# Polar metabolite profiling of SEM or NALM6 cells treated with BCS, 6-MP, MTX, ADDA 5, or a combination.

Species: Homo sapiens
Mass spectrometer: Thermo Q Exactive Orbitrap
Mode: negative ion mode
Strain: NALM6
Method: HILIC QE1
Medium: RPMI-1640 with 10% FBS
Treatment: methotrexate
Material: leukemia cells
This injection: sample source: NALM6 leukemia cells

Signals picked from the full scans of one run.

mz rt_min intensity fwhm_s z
568.130 8.48 6.9e5 4 -
231.051 8.48 6.8e5 4 -
317.032 8.48 6.3e5 5 -
327.034 8.48 6.3e5 6 -
337.042 8.48 6.2e5 5 -
427.055 8.48 6.0e5 7 -
259.046 8.48 6.0e5 5 -
291.073 8.48 5.6e5 4 -
322.079 8.48 5.6e5 4 -
293.052 8.48 5.3e5 5 -
361.023 8.48 5.2e5 4 -
496.096 8.48 5.2e5 5 -
229.036 8.48 5.2e5 5 -
347.043 8.48 5.1e5 5 -
262.057 8.48 5.0e5 5 -
228.064 8.48 5.0e5 5 -
251.041 8.48 4.8e5 5 -
489.070 8.48 4.7e5 5 -
229.987 8.48 4.7e5 5 -
348.058 8.48 4.6e5 5 -
335.965 8.48 4.5e5 4 -
353.009 8.48 4.3e5 5 -
408.060 8.48 4.3e5 5 -
278.999 8.48 4.1e5 6 -
233.030 8.48 4.0e5 4 -
222.043 8.48 3.9e5 3 -
235.046 8.48 3.9e5 5 -
382.025 8.48 3.9e5 5 -
392.065 8.48 3.9e5 5 -
245.971 8.59 9.2e5 5 -
103.004 8.67 7.2e5 6 -
173.009 8.70 4.7e6 8 -
310.023 8.70 5.6e5 16 -
225.052 8.70 5.2e5 8 -
277.057 8.72 6.4e6 10 1
261.073 8.72 3.3e6 8 1
323.063 8.72 2.5e6 8 -
409.044 8.72 1.7e6 6 -
366.971 8.72 9.6e5 10 1
292.068 8.72 8.7e5 6 1
300.049 8.72 8.6e5 8 -
589.026 8.72 5.6e5 12 -
293.176 8.72 4.7e5 8 -
272.089 8.72 4.4e5 6 -
283.265 8.72 4.3e5 8 -
307.065 8.73 7.2e6 6 1
381.982 8.73 4.2e6 6 1
413.067 8.73 3.1e6 5 1
320.063 8.73 3.0e6 6 1
331.072 8.73 2.3e6 6 -
327.048 8.73 2.2e6 6 1
244.059 8.73 2.1e6 6 -
229.987 8.73 2.1e6 4 -
350.976 8.73 1.8e6 4 -
276.988 8.73 1.8e6 4 -
335.017 8.73 1.7e6 6 1
251.024 8.73 1.6e6 5 -
366.068 8.73 1.5e6 11 1
294.084 8.73 1.4e6 8 1
686.122 8.73 1.4e6 8 1
332.063 8.73 1.3e6 4 1
570.998 8.73 1.2e6 4 1
255.233 8.73 1.2e6 6 1
525.037 8.73 1.2e6 5 1
260.993 8.73 1.2e6 4 -
335.063 8.73 1.1e6 6 1
302.052 8.73 1.1e6 6 -
364.991 8.73 1.1e6 5 1
457.057 8.73 1.0e6 6 -
558.065 8.73 9.6e5 5 -
275.041 8.73 9.5e5 6 -
290.991 8.73 9.0e5 6 -
261.062 8.73 8.3e5 6 -
363.038 8.73 8.2e5 6 -
325.998 8.73 7.6e5 6 -
341.045 8.73 7.5e5 5 -
337.042 8.73 7.5e5 12 -
275.980 8.73 7.3e5 5 -
265.057 8.73 7.3e5 6 -
614.144 8.73 7.1e5 6 -
382.966 8.73 7.1e5 6 -
429.062 8.73 7.0e5 5 -
563.950 8.73 6.8e5 5 -
273.977 8.73 6.3e5 4 -
426.938 8.73 6.3e5 5 1
319.079 8.73 6.1e5 6 -
273.073 8.73 6.1e5 5 -
276.073 8.73 5.9e5 6 -
232.083 8.73 5.9e5 4 -
230.067 8.73 5.9e5 4 -
497.051 8.73 5.6e5 5 -
473.082 8.73 5.3e5 5 -
335.965 8.73 5.2e5 6 -
308.024 8.73 5.1e5 10 -
335.044 8.73 5.0e5 6 -
586.993 8.73 4.9e5 5 -
534.959 8.73 4.9e5 5 1
352.014 8.73 4.9e5 11 -
489.077 8.73 4.9e5 5 -
399.981 8.73 4.8e5 5 -
255.063 8.73 4.8e5 6 -
293.052 8.73 4.8e5 6 -
322.079 8.73 4.7e5 6 -
263.041 8.73 4.7e5 6 -
247.094 8.73 4.5e5 6 -
334.077 8.73 4.4e5 8 -
229.036 8.73 4.4e5 8 -
337.999 8.73 4.2e5 12 -
275.014 8.73 4.1e5 8 -
658.134 8.73 4.1e5 6 1
231.051 8.73 4.0e5 8 -
453.089 8.73 3.9e5 5 -
262.057 8.73 3.8e5 6 -
306.986 8.83 6.8e6 7 -
213.982 8.83 4.4e6 13 1
138.986 8.83 2.1e6 8 -
154.015 8.83 1.9e6 6 -
245.972 8.83 1.4e6 4 -
229.977 8.83 1.0e6 4 -
102.056 8.83 8.5e5 6 -
229.987 8.83 8.3e5 3 -
364.991 8.83 7.9e5 7 1
332.063 8.83 5.2e5 4 -
570.998 8.83 4.2e5 5 -
176.028 8.86 6.1e6 13 1
123.999 8.86 4.1e6 13 -
182.010 8.86 4.1e6 19 1
169.992 8.86 3.8e6 19 -
142.999 8.86 3.0e6 21 -
155.993 8.86 2.5e6 13 -
136.040 8.86 2.0e6 19 -
160.041 8.86 1.7e6 19 -
88.004 8.86 1.4e6 6 -
103.004 8.86 1.2e6 6 -
122.025 8.86 1.1e6 13 -
197.003 8.86 1.1e6 11 -
152.989 8.86 9.4e5 13 -
137.036 8.86 9.0e5 19 -
196.062 8.86 8.8e5 13 -
170.010 8.86 8.0e5 11 -
124.040 8.86 7.7e5 19 -
152.035 8.86 7.3e5 18 -
212.057 8.86 6.9e5 13 -
85.004 8.86 6.6e5 6 -
168.013 8.86 6.6e5 19 -
110.991 8.86 6.4e5 6 -
153.031 8.86 5.6e5 19 -
208.986 8.86 5.5e5 13 -
135.057 8.86 5.4e5 19 -
123.009 8.86 5.3e5 19 -
123.057 8.86 5.1e5 13 -
108.022 8.86 4.1e5 6 -
185.987 8.86 4.1e5 16 -
248.969 8.89 2.3e6 8 -
291.084 8.89 1.6e6 10 1
305.052 8.89 1.4e6 10 -
409.099 8.89 1.2e6 7 -
319.031 8.89 1.1e6 6 1
255.233 8.89 1.1e6 7 1
302.052 8.89 1.0e6 10 -
363.037 8.89 8.8e5 7 -
244.059 8.89 8.2e5 4 -
134.047 8.89 7.4e5 18 -
290.991 8.89 6.8e5 10 -
374.086 8.89 6.7e5 7 1
259.057 8.89 6.1e5 11 -
247.094 8.89 5.5e5 10 -
293.176 8.89 5.3e5 4 -
153.991 8.89 5.0e5 10 -
396.971 8.89 4.7e5 6 -
263.041 8.89 4.6e5 6 -
225.052 8.89 4.6e5 5 -
145.062 8.89 4.6e5 13 -
283.265 8.89 4.4e5 7 -
230.067 8.89 4.1e5 4 -
335.074 8.89 3.9e5 6 -
226.018 8.89 3.9e5 7 -
367.052 8.94 6.9e6 4 1
257.982 8.94 6.2e6 4 -
106.996 8.94 4.7e6 11 -
138.020 8.94 4.6e6 18 -
396.961 8.94 3.7e6 3 1
110.025 8.94 3.4e6 18 -
274.057 8.94 2.6e6 6 -
275.041 8.94 2.4e6 7 -
335.017 8.94 1.7e6 6 -
458.041 8.94 1.6e6 6 -
375.038 8.94 1.6e6 3 -
365.084 8.94 1.6e6 6 -
425.004 8.94 1.5e6 6 -
249.062 8.94 1.3e6 6 -
248.078 8.94 1.1e6 4 -
531.987 8.94 1.1e6 5 1
337.042 8.94 1.0e6 5 1
366.971 8.94 9.7e5 13 1
364.070 8.94 7.8e5 6 -
382.966 8.94 7.6e5 6 -
175.018 8.94 6.8e5 6 -
336.106 8.94 6.5e5 6 1
369.004 8.94 6.3e5 6 -
